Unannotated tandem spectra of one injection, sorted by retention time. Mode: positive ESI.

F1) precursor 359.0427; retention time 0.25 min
Vs [>50%] at m/z 359.042.
S [15-50%] at m/z 269.047.
M [4-15%] at m/z 199.988,204.022,301.036.
W [<4%] at m/z 114.896,134.012,138.056,146.019,162.008,177.027,179.965,187.982,189.057,191.036,195.870,199.044,200.993,207.992,226.004,229.028,241.018,243.028,244.171,245.036,253.015,253.050,255.035,257.049,270.049,283.022,300.081,313.031,315.052,337.046,341.034.

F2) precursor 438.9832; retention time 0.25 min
Vs [>50%] at m/z 403.006.
S [15-50%] at m/z 381.021.
M [4-15%] at m/z 80.947,82.945,164.926,196.866,198.862,203.052,222.891,254.820,258.815,260.817,404.011.
W [<4%] at m/z 140.903,204.018,256.818,261.052,332.870,337.058.

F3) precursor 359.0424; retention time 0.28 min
Vs [>50%] at m/z 359.043.
M [4-15%] at m/z 199.986,204.024,255.029,269.047,301.035.
W [<4%] at m/z 80.950,86.094,102.952,138.051,171.991,175.041,177.029,178.015,178.044,180.894,186.979,189.056,190.994,197.978,200.907,202.058,203.073,211.045,244.030,247.088,257.043,258.050,270.055,275.049,283.022,287.058,288.064,313.030,315.049,357.039.

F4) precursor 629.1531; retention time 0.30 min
Vs [>50%] at m/z 337.060.
M [4-15%] at m/z 315.079,338.064,629.149.
W [<4%] at m/z 339.063.

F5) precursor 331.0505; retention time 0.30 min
Vs [>50%] at m/z 331.050.
S [15-50%] at m/z 225.059.
M [4-15%] at m/z 142.012,164.952,183.040,203.053,207.039,227.031,231.063,243.063,262.073,287.047,305.061,306.068.
W [<4%] at m/z 126.023,131.055,132.986,144.035,157.038,161.039,179.048,208.020,209.038,213.003,213.975,217.086,251.028,261.069,269.043,270.056,271.024,288.059,292.933,304.250.

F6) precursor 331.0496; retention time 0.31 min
Vs [>50%] at m/z 331.051.
S [15-50%] at m/z 287.053.
M [4-15%] at m/z 80.947,128.002,203.051,216.925,225.053,227.030,243.063,269.047,305.064,306.061.
W [<4%] at m/z 98.919,143.029,170.944,182.014,185.056,195.041,197.061,198.003,200.020,204.054,204.123,207.054,229.006,231.057,244.069,245.060,259.064,261.082,262.077,271.071,288.046,295.027,308.037,323.077.

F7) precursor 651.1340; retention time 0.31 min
Vs [>50%] at m/z 315.077,359.042.
S [15-50%] at m/z 651.133.
M [4-15%] at m/z 203.051,269.046,316.081,337.062,360.048,403.005.
W [<4%] at m/z 438.986.

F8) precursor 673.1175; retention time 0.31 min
Vs [>50%] at m/z 337.060,673.116.
S [15-50%] at m/z 315.076,381.024.
M [4-15%] at m/z 314.779,316.082,359.040,418.980,454.949.
W [<4%] at m/z 147.172,187.065,203.056,204.027,279.058,293.089,301.098,338.063,377.032,382.024,385.706,396.977,456.935,460.967,490.930,556.485.

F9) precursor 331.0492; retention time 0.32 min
Vs [>50%] at m/z 331.053.
S [15-50%] at m/z 305.061.
M [4-15%] at m/z 203.054,225.057,243.062,261.072,287.053.
W [<4%] at m/z 121.007,123.020,134.011,150.054,167.006,181.061,183.042,195.046,197.058,199.071,200.025,201.057,207.046,212.969,218.032,218.078,228.041,233.077,239.032,260.969,269.044,270.069,289.032,291.011,295.017,297.742,298.805,303.060,309.052.

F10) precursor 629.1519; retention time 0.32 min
Vs [>50%] at m/z 337.060.
M [4-15%] at m/z 315.079,316.081,338.064,629.159.
W [<4%] at m/z 204.022,279.057.

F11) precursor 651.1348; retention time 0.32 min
Vs [>50%] at m/z 315.078,359.041.
S [15-50%] at m/z 651.132.
M [4-15%] at m/z 269.050,316.082,317.082,360.044,403.005.
W [<4%] at m/z 255.031,361.049,438.982.

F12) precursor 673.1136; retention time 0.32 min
Vs [>50%] at m/z 315.078,337.059,673.112.
S [15-50%] at m/z 381.021,403.014,454.954.
M [4-15%] at m/z 169.056,199.986,203.048,219.018,269.039,279.051,294.982,302.188,310.877,315.039,316.074,338.069,359.037,379.009,382.031,408.735,408.860,418.980,456.953,460.974,478.996,494.966,512.956,549.038,565.028,599.104,671.074.
W [<4%] at m/z 80.944,261.012,314.993.

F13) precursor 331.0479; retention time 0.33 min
Vs [>50%] at m/z 331.051.
S [15-50%] at m/z 269.045,287.052,305.066.
M [4-15%] at m/z 203.058,225.051.
W [<4%] at m/z 125.994,127.024,147.052,162.048,180.911,181.063,191.042,195.041,199.071,207.043,213.057,218.036,228.037,231.066,232.034,243.065,243.163,257.045,261.068,268.973,288.060,303.178,306.088,312.950.

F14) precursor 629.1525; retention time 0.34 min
Vs [>50%] at m/z 337.060.
S [15-50%] at m/z 338.065.
M [4-15%] at m/z 315.078,629.154.

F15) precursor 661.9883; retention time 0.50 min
Vs [>50%] at m/z 659.988.
S [15-50%] at m/z 659.934.
M [4-15%] at m/z 206.018,315.065,323.986,350.940,447.963,466.951,482.023,507.948,516.997,520.866,539.480,546.856,556.049,573.857,580.440,590.984,622.033,628.024.

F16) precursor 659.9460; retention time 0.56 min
Vs [>50%] at m/z 403.005,437.953,615.856.
S [15-50%] at m/z 194.931,209.827,315.074,393.989,432.724,442.993,544.601,556.798,560.961,562.862,626.917,656.850.

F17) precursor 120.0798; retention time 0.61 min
Vs [>50%] at m/z 120.080.
M [4-15%] at m/z 103.053.

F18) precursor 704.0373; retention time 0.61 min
Vs [>50%] at m/z 644.011.
M [4-15%] at m/z 154.125,360.922,365.956,370.965,375.010,383.118,441.883,524.088,565.663,620.696,643.942,645.021,645.995,646.036.
W [<4%] at m/z 584.947,600.806,628.761,636.182.

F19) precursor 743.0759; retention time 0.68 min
Vs [>50%] at m/z 644.011.
S [15-50%] at m/z 122.056.
M [4-15%] at m/z 192.952,210.052,315.077,460.970,496.926,518.897,550.807,584.887,645.010,660.054,705.995.
W [<4%] at m/z 587.069,620.675,646.116,667.036,704.688.

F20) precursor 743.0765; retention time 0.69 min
Vs [>50%] at m/z 644.011.
S [15-50%] at m/z 122.060,645.005.
M [4-15%] at m/z 80.949,210.045,346.016,392.810,451.037,474.959,486.794,495.051,521.049,620.637,624.047,638.977,650.768,664.354,679.004,685.986,707.978,711.872.

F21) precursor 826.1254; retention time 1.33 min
Vs [>50%] at m/z 188.067,622.023.
S [15-50%] at m/z 205.095,623.031,643.998.
M [4-15%] at m/z 204.050,267.936,490.920,558.728,621.935,625.693,629.284,706.814,739.957,775.042.

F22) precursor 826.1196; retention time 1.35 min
Vs [>50%] at m/z 622.026.
S [15-50%] at m/z 205.093,249.062,623.026.
M [4-15%] at m/z 90.977,175.033,188.070,374.941,386.863,415.975,435.976,610.759,647.844,737.910,739.974,765.890,769.682.
W [<4%] at m/z 201.116,598.735,644.023,767.021,769.134.

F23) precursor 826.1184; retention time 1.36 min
Vs [>50%] at m/z 622.026.
S [15-50%] at m/z 188.069.
M [4-15%] at m/z 143.071,205.098,206.095,413.997,539.995,559.964,622.209,623.031,644.005,654.864,736.853,749.482.
W [<4%] at m/z 227.921,286.033,417.086,548.911,620.786,624.053,685.002,785.072,785.109.

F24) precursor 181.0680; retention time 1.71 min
Vs [>50%] at m/z 181.070.
S [15-50%] at m/z 124.049.
M [4-15%] at m/z 140.040,159.969.

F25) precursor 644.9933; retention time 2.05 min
Vs [>50%] at m/z 232.871,342.998,364.845,488.701,509.871,584.864,615.214,643.020,643.428.
S [15-50%] at m/z 175.035,324.925,425.153,504.856,566.852,581.051,590.872,608.033,622.021,634.336.

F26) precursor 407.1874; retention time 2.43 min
Vs [>50%] at m/z 407.186.
S [15-50%] at m/z 288.206.
M [4-15%] at m/z 82.944,86.098,116.047,116.069,129.102,130.063,131.989,153.067,158.125,209.116,227.056,249.942,315.238,345.116,349.181,350.193,351.184,356.227,384.951,401.280,401.427,403.092.

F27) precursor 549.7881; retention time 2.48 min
Vs [>50%] at m/z 549.789.
S [15-50%] at m/z 110.073.
M [4-15%] at m/z 158.095,175.118,296.150,324.142.
W [<4%] at m/z 131.080,159.095,170.078,181.057,224.938,246.103,252.136,253.165,271.177,272.160,288.108,288.186,306.112,325.157,341.187,357.139,361.176,375.146,376.145,411.016,417.820,435.173,457.206,471.222,473.249,475.191,481.762,482.271,527.858,548.257.

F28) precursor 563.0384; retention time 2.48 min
Vs [>50%] at m/z 293.013,294.015.
M [4-15%] at m/z 182.950,220.930,291.176,294.994,295.018,315.991,388.975,389.057,395.930,408.782,419.963,428.526,436.985,444.965,469.114,474.065,477.735,485.015,487.900,504.877,504.915,513.031,538.885,546.761,550.853,560.765.

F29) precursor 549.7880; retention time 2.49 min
Vs [>50%] at m/z 549.789.
M [4-15%] at m/z 110.068,159.095,175.119,296.155,324.143,452.934,492.944.
W [<4%] at m/z 111.066,129.100,156.112,157.108,158.090,198.080,208.084,216.102,227.155,280.116,280.173,297.150,324.068,325.145,340.131,364.941,385.181,399.064,401.278,428.877,444.897,469.459,486.870,488.322,497.957,503.994,512.540,547.310.

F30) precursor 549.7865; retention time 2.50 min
Vs [>50%] at m/z 549.789.
S [15-50%] at m/z 324.146.
M [4-15%] at m/z 80.947,86.094,110.062,165.077,171.058,175.119,226.886,247.113,253.095,296.153,297.159,300.992,312.142,341.192,358.138,367.133,389.862,414.052,455.985,473.974,540.212,540.782,543.203,547.198.

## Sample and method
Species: Homo sapiens
Mass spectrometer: maXis
Study: DrugMetabolism
Accession: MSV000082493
